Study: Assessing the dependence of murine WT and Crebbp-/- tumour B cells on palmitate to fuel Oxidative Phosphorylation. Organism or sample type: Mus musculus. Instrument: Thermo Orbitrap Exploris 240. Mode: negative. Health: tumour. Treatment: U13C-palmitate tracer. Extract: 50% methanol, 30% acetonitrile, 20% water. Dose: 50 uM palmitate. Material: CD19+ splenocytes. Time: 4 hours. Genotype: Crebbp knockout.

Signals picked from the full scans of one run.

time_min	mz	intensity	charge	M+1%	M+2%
8.21	531.185	6.0e4	1	56	-
8.21	332.049	5.7e4	-	-	-
8.21	148.056	5.6e4	-	-	-
8.21	297.113	5.0e4	-	-	-
8.21	243.062	4.8e4	-	-	-
8.21	491.108	4.5e4	-	-	-
8.21	323.108	4.5e4	-	-	-
8.21	177.032	4.4e4	-	-	-
8.21	396.166	4.4e4	-	-	-
8.21	285.986	4.0e4	-	-	-
8.21	201.040	3.8e4	-	-	-
8.23	337.063	2.4e5	-	-	-
8.23	170.035	2.0e5	-	-	-
8.23	214.049	1.9e5	-	-	-
8.23	321.101	1.8e5	-	-	-
8.23	526.169	1.8e5	1	52	-
8.23	530.182	9.6e4	-	-	-
8.23	322.105	9.3e4	-	-	-
8.23	105.066	8.5e4	-	-	-
8.23	132.049	7.8e4	-	-	-
8.23	202.003	7.2e4	-	-	-
8.23	342.079	5.8e4	-	-	-
8.23	192.023	4.9e4	-	-	-
8.23	323.021	4.7e4	-	-	-
8.23	552.164	4.5e4	-	-	-
8.23	252.026	4.0e4	-	-	-
8.23	488.130	4.0e4	-	-	-
8.23	252.018	3.9e4	-	-	-
8.25	139.007	3.0e5	-	-	-
8.25	136.991	8.2e4	-	-	-
8.25	322.018	8.1e4	-	-	-
8.25	163.015	4.0e4	-	-	-
8.26	478.172	7.0e4	-	-	-
8.26	500.154	6.2e4	-	-	-
8.26	172.041	6.1e4	-	-	-
8.26	501.157	4.4e4	-	-	-
8.26	140.035	3.8e4	-	-	-
8.26	184.002	3.7e4	-	-	-
8.28	267.072	2.0e5	-	-	-
8.28	331.119	1.6e5	-	-	-
